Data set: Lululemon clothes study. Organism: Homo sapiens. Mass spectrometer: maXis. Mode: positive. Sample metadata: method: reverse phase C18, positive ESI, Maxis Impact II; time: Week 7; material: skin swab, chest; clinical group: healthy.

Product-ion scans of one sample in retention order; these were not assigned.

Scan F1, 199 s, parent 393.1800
Dominant, 60-100%:
347.175
Major, 25-60%:
307.142 / 231.088 / 249.101
Minor, 5-25%:
223.080 / 133.021 / 229.079 / 191.059 / 341.123 / 348.177 / 224.093 / 264.207 / 391.246 / 121.043

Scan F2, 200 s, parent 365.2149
Dominant, 60-100%:
305.184 / 245.152
Major, 25-60%:
349.199 / 85.056 / 113.055 / 249.117 / 345.244 / 214.119 / 133.099 / 306.185 / 127.067 / 181.132 / 246.153 / 363.230

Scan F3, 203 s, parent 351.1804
Dominant, 60-100%:
351.177
Major, 25-60%:
277.104 / 177.081 / 209.104 / 191.114 / 349.229 / 205.077 / 209.156 / 239.062 / 333.168 / 333.138 / 349.204
Minor, 5-25%:
141.111 / 207.110

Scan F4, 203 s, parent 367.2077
Dominant, 60-100%:
367.206 / 365.190
Major, 25-60%:
245.149 / 183.102 / 365.133 / 326.199 / 86.097
Minor, 5-25%:
207.044 / 245.104 / 99.044 / 311.190 / 326.224 / 159.094 / 229.084

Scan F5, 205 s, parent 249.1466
Dominant, 60-100%:
249.147
Minor, 5-25%:
109.068 / 153.076 / 214.897 / 222.035 / 198.097 / 211.058 / 202.034 / 209.957 / 190.076 / 232.157 / 233.065 / 110.071 / 232.190

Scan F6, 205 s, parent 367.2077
Dominant, 60-100%:
367.210
Major, 25-60%:
365.193 / 246.156 / 293.123 / 204.172 / 183.137 / 331.193 / 251.125 / 113.055 / 254.048
Minor, 5-25%:
350.203 / 223.134 / 193.053 / 183.105

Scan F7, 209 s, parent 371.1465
Dominant, 60-100%:
371.145
Major, 25-60%:
181.047 / 257.186 / 271.097 / 350.228 / 84.044 / 145.106 / 297.159 / 232.121
Minor, 5-25%:
243.085 / 265.003 / 204.092 / 369.223 / 160.091

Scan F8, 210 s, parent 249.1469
Dominant, 60-100%:
249.144
Major, 25-60%:
184.060 / 230.094 / 103.061
Minor, 5-25%:
171.116 / 165.101 / 209.046 / 201.051 / 240.752

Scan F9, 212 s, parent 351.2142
Dominant, 60-100%:
351.215
Major, 25-60%:
171.085 / 310.133 / 349.206
Minor, 5-25%:
229.156 / 113.057 / 172.108 / 120.081 / 266.041 / 181.051 / 245.150 / 281.066 / 186.113 / 291.046

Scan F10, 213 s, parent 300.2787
Dominant, 60-100%:
300.276
Major, 25-60%:
209.156 / 75.047 / 187.122 / 284.247 / 151.057 / 237.074 / 235.162 / 263.730 / 283.160 / 205.126 / 266.071
Minor, 5-25%:
140.144 / 197.117

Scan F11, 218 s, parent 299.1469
Dominant, 60-100%:
299.146
Minor, 5-25%:
289.150 / 198.181 / 286.060 / 213.100 / 281.093 / 290.096 / 237.148 / 153.078 / 264.148 / 280.906 / 235.058 / 112.077 / 169.062

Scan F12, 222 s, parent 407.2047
Dominant, 60-100%:
407.203
Major, 25-60%:
399.143 / 117.125 / 370.876
Minor, 5-25%:
246.019 / 161.148 / 227.126 / 174.031 / 189.040 / 237.145 / 388.236 / 405.194 / 265.143 / 366.246

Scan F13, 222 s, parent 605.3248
Dominant, 60-100%:
605.328
Minor, 5-25%:
447.264 / 437.939 / 513.888 / 137.050 / 209.153 / 215.055 / 385.104 / 448.137 / 277.081 / 309.135 / 353.205 / 228.037 / 491.233

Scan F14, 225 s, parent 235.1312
Dominant, 60-100%:
235.130 / 209.081 / 228.097 / 193.064
Major, 25-60%:
83.086 / 131.974 / 217.037 / 159.997 / 205.120

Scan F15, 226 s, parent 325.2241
Dominant, 60-100%:
219.174
Major, 25-60%:
247.182 / 187.148 / 266.196 / 220.180 / 206.174 / 133.102 / 265.189 / 100.061 / 309.220 / 93.087 / 230.168 / 110.098 / 209.047

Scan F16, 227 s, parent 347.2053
Dominant, 60-100%:
287.175 / 347.207
Major, 25-60%:
304.204 / 244.165 / 286.190 / 231.063 / 250.134 / 309.881 / 163.113 / 236.132 / 115.080 / 271.045 / 288.181 / 277.088

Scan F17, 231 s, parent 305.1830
Dominant, 60-100%:
245.151
Major, 25-60%:
246.156
Minor, 5-25%:
305.184 / 285.184 / 117.063 / 136.119 / 228.015 / 257.114 / 294.679 / 276.057 / 116.073 / 286.201 / 246.206 / 259.093

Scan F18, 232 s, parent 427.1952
Dominant, 60-100%:
427.197
Major, 25-60%:
425.213 / 425.156 / 209.081
Minor, 5-25%:
283.090 / 290.156 / 129.075 / 161.059 / 337.093 / 285.158 / 234.176 / 184.089 / 139.041 / 210.130

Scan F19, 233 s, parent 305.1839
Dominant, 60-100%:
245.151
Minor, 5-25%:
246.154 / 305.186 / 244.166 / 247.161 / 294.071 / 136.962 / 229.126 / 173.063 / 195.028 / 253.112 / 189.045 / 285.114 / 111.082

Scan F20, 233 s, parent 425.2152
Dominant, 60-100%:
425.216
Minor, 5-25%:
232.099 / 250.096 / 151.145 / 301.106 / 208.091 / 225.111 / 251.163 / 291.076 / 409.263 / 159.122 / 209.190 / 363.216 / 301.227

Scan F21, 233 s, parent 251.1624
Dominant, 60-100%:
251.161
Major, 25-60%:
234.952 / 161.075
Minor, 5-25%:
129.059 / 216.928 / 124.083 / 231.023 / 207.139 / 167.074 / 209.954 / 233.150 / 111.116 / 191.945 / 249.070

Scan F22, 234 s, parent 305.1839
Dominant, 60-100%:
245.151
Major, 25-60%:
305.182
Minor, 5-25%:
246.154 / 226.104 / 269.885 / 277.130 / 246.215 / 287.145 / 265.110 / 121.100
Trace, 0-5%:
165.018 / 153.049 / 244.162 / 246.114

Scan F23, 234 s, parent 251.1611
Dominant, 60-100%:
251.161
Minor, 5-25%:
231.111 / 117.095 / 201.096 / 229.968 / 217.127 / 229.081 / 234.148 / 109.097 / 166.095 / 235.134 / 182.989 / 167.074 / 173.041

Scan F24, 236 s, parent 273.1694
Dominant, 60-100%:
273.168
Major, 25-60%:
173.120 / 245.116 / 76.039
Minor, 5-25%:
181.102 / 198.992 / 97.101 / 107.085 / 226.185 / 125.093 / 265.133 / 201.039 / 226.211 / 256.189

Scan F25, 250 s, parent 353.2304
Dominant, 60-100%:
353.229
Minor, 5-25%:
351.164 / 317.098 / 337.118 / 351.231 / 127.105 / 233.220 / 293.102 / 294.190 / 199.107 / 251.152 / 197.162 / 198.144 / 247.088

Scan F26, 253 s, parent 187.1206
Dominant, 60-100%:
187.122
Minor, 5-25%:
125.097 / 123.083 / 149.130 / 161.130 / 102.091 / 181.135

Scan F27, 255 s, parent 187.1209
Dominant, 60-100%:
187.122
Minor, 5-25%:
156.999 / 134.944 / 169.132 / 177.956

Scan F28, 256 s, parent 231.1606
Dominant, 60-100%:
231.163
Major, 25-60%:
93.068
Minor, 5-25%:
211.069 / 121.107 / 219.933 / 167.071 / 215.020 / 167.146 / 175.046 / 149.135 / 167.118

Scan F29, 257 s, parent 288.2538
Dominant, 60-100%:
252.229
Major, 25-60%:
288.258 / 169.161 / 250.211 / 253.206
Minor, 5-25%:
240.221 / 95.083 / 209.110 / 241.238 / 135.120 / 242.135 / 269.176 / 271.236 / 157.101

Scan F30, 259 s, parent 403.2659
Dominant, 60-100%:
403.267
Minor, 5-25%:
177.062 / 215.128 / 219.066 / 129.073
Trace, 0-5%:
174.125 / 222.035 / 387.146 / 231.084 / 240.122 / 355.206 / 168.110 / 227.132 / 235.204
